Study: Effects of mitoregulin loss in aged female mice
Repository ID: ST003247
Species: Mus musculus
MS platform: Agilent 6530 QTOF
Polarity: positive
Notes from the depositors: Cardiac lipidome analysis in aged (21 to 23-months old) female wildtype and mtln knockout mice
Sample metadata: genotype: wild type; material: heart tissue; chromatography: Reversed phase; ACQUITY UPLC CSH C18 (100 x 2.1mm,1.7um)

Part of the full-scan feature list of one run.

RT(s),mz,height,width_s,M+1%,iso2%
249,485.434,2.7e4,13,-,-
249,193.158,2.6e4,4,15,-
250,473.433,4.4e5,4,30,5
250,244.191,3.3e5,4,13,2
250,487.448,2.5e5,5,28,5
250,226.180,2.0e5,4,-,-
250,793.631,1.9e5,4,48,12
250,211.170,3.4e4,5,15,-
250,459.416,3.2e4,6,31,-
250,250.178,3.1e4,9,17,-
250,208.169,2.9e4,5,-,-
250,198.185,2.6e4,4,17,-
250,209.159,2.5e4,4,-,-
250,733.952,2.5e4,5,85,-
254,512.396,2.7e4,5,33,7
256,399.310,2.6e4,4,24,-
257,421.292,3.0e4,4,26,5
266,332.293,3.3e4,4,22,-
267,357.337,1.6e5,4,22,3
267,279.305,1.2e5,4,20,2
267,379.319,9.3e4,4,23,-
267,339.326,5.0e4,4,25,-
267,297.316,5.0e4,4,21,-
267,310.312,4.1e5,4,21,2
267,619.615,1.7e5,4,40,8
272,739.607,3.0e4,4,44,14
272,381.298,2.9e4,5,22,-
272,359.316,2.5e4,4,23,-
273,436.340,3.7e4,4,27,-
273,256.227,3.3e4,4,16,-
274,355.285,2.6e4,4,25,-
276,336.327,1.5e5,4,23,-
281,716.402,2.1e5,4,50,19
281,786.480,8.3e4,4,56,23
281,800.495,2.9e4,4,60,26
282,357.300,3.6e4,4,23,5
282,379.282,3.1e4,4,24,6
283,391.284,7.8e4,5,27,-
283,413.267,5.4e4,5,25,-
283,478.389,2.5e4,6,34,-
285,468.443,7.5e5,5,30,5
287,371.317,1.1e5,4,22,4
287,393.299,6.9e4,4,23,4
292,723.589,7.6e4,5,44,12
292,362.299,5.8e4,5,44,-
294,722.432,7.2e4,4,41,10
294,708.416,6.2e4,5,41,10
294,638.338,5.4e4,4,36,-
294,756.505,4.0e4,4,46,13
294,643.293,3.4e4,5,35,8
299,584.453,8.2e4,5,34,8
299,512.468,3.3e4,5,34,7
299,407.350,2.7e4,4,-,-
302,350.343,2.5e5,4,23,3
304,723.590,1.2e5,5,43,10
304,362.299,5.1e4,5,50,-
305,540.428,1.4e6,4,35,6
307,312.326,3.7e4,4,21,-
308,649.661,5.3e4,4,44,10
310,675.679,4.6e6,5,50,13
310,338.343,4.4e6,5,24,3
310,355.368,2.8e4,5,25,5
311,360.324,9.7e4,6,23,-
311,697.659,7.9e4,6,46,11
311,344.350,5.0e4,6,24,3
311,681.685,4.6e4,6,49,13
331,503.888,4.9e4,6,64,-
336,801.553,2.6e4,4,67,23
339,102.128,1.5e6,203,8,-
340,117.147,2.8e4,62,-,-
343,828.555,8.3e4,7,49,14
343,751.620,5.0e4,6,47,13
343,376.314,3.6e4,6,49,-
344,503.889,4.8e4,6,67,-
346,823.606,1.2e5,5,47,13
346,412.308,4.5e4,6,51,-
348,670.470,1.9e5,5,41,10
348,740.548,9.2e4,5,47,14
348,754.562,3.6e4,5,48,14
349,554.443,4.9e4,5,34,7
350,130.159,3.9e4,198,-,-
353,878.571,2.3e5,5,54,15
353,900.552,2.5e4,5,64,21
353,696.484,1.5e5,4,43,11
353,766.562,7.9e4,4,49,15
353,612.483,5.0e4,5,38,9
354,780.574,3.0e4,4,46,15
357,778.540,1.7e5,5,48,-
358,116.144,3.4e5,63,-,-
358,340.358,3.1e4,5,28,4
360,366.373,7.1e4,6,26,3
360,751.621,6.8e4,5,45,12
360,376.314,3.6e4,5,47,-
361,780.555,5.2e4,10,-,-
361,701.560,3.0e4,9,42,10
362,568.460,9.6e5,6,37,7
364,854.572,2.0e5,5,52,15
364,876.553,2.5e4,6,56,-
365,804.557,4.7e5,8,50,-
365,826.538,6.2e4,7,52,17
368,880.586,7.7e4,6,53,16
368,864.590,2.6e4,8,57,20
371,853.556,1.0e5,12,-,-
373,830.572,1.1e7,6,55,17
373,830.797,6.8e5,5,52,-
373,1660.132,3.9e5,5,109,60
373,832.937,3.8e4,6,-,-
375,762.510,1.2e5,5,45,13
375,812.526,2.7e4,5,49,-
376,730.539,6.2e4,6,41,11
377,852.554,2.0e5,12,-,-
377,689.560,4.3e4,6,42,9
380,858.484,1.7e5,6,63,28
380,928.562,9.3e4,6,70,34
380,942.576,3.6e4,6,70,33
381,553.896,3.2e4,6,72,-
381,814.538,2.9e4,5,55,23
382,792.556,3.0e5,7,47,13
384,756.556,2.2e5,11,43,10
385,806.573,1.8e6,6,51,15
385,788.526,1.2e6,6,51,-
385,780.557,7.2e5,6,48,-
385,790.554,2.1e5,6,-,-
385,856.587,1.8e5,6,53,16
385,791.569,6.4e4,6,-,-
385,810.511,5.0e4,7,48,-
385,1576.039,4.5e4,4,101,52
386,719.570,2.9e4,6,41,-
387,828.553,5.2e4,9,51,-
388,832.587,3.7e5,6,48,13
390,818.572,1.9e5,7,49,14
390,764.551,6.0e4,13,42,-
393,782.573,1.1e6,7,51,13
393,814.573,9.6e4,7,50,-
394,804.553,1.0e5,7,47,-
395,768.571,1.1e5,6,-,-
396,698.501,1.5e5,5,44,11
398,764.530,3.6e4,7,45,-
399,816.587,4.8e4,9,50,-
400,725.558,6.3e4,4,43,-
400,794.570,4.2e4,6,47,15
400,744.555,4.2e4,4,43,-
400,776.547,3.2e4,5,58,40
401,759.588,3.5e4,5,44,11
402,703.578,1.6e6,5,45,10
402,1509.139,9.9e4,4,97,45
405,806.574,2.2e7,10,58,18
405,1612.135,2.1e6,8,104,58
405,808.802,2.2e5,9,-,-
405,808.939,9.2e4,9,-,-
407,1578.089,2.7e4,6,109,55
408,772.530,1.5e5,6,47,12
409,706.541,1.4e5,6,39,9
410,1638.150,3.6e5,6,106,59
411,738.649,1.7e5,8,42,10
412,832.588,4.6e6,6,54,17
412,828.553,1.9e5,6,48,25
412,1664.161,7.0e4,4,110,62
412,854.569,1.0e5,4,52,15
413,729.592,1.8e5,6,43,10
413,770.569,2.8e4,7,47,-
414,102.127,8.5e5,7,8,-
414,836.549,2.9e5,4,48,14
414,116.143,1.9e5,8,8,-
414,118.122,3.6e4,6,9,-
415,732.556,5.8e5,5,43,11
415,369.351,4.5e4,5,28,4
415,792.571,2.9e4,7,50,56
415,604.370,1.0e5,5,48,25
415,587.343,6.1e4,5,49,24
415,427.251,5.3e4,5,36,16
415,804.556,4.5e4,9,53,-
416,904.593,2.2e5,7,49,14
416,1588.133,6.8e4,6,105,-
416,1570.086,4.2e4,6,92,-
417,887.565,3.5e4,7,53,17
417,858.602,9.1e4,7,53,16
418,782.573,1.1e7,7,51,14
418,764.525,5.2e6,7,49,14
418,782.788,7.0e5,6,48,12
418,1528.043,3.9e5,5,97,48
418,1546.090,3.5e5,5,99,50
418,1564.137,3.2e5,6,100,50
418,764.736,3.1e5,4,-,-
418,786.570,5.2e4,6,-,-
419,784.928,3.5e4,7,-,-
419,766.746,3.2e4,4,-,-
420,1590.150,1.4e5,5,94,45
422,1572.110,1.5e5,6,99,49
422,1616.161,3.6e4,6,90,43
422,722.513,2.6e4,6,45,-
422,808.588,4.1e6,7,51,15
422,705.592,1.6e5,6,42,9
422,1554.062,1.4e5,4,100,49
424,1598.134,9.6e4,6,99,48
425,1580.093,2.2e5,4,102,52
425,1540.115,6.6e4,6,76,-
425,790.568,6.1e6,6,52,-
425,766.560,4.5e5,5,40,11
425,749.534,7.9e4,7,42,-
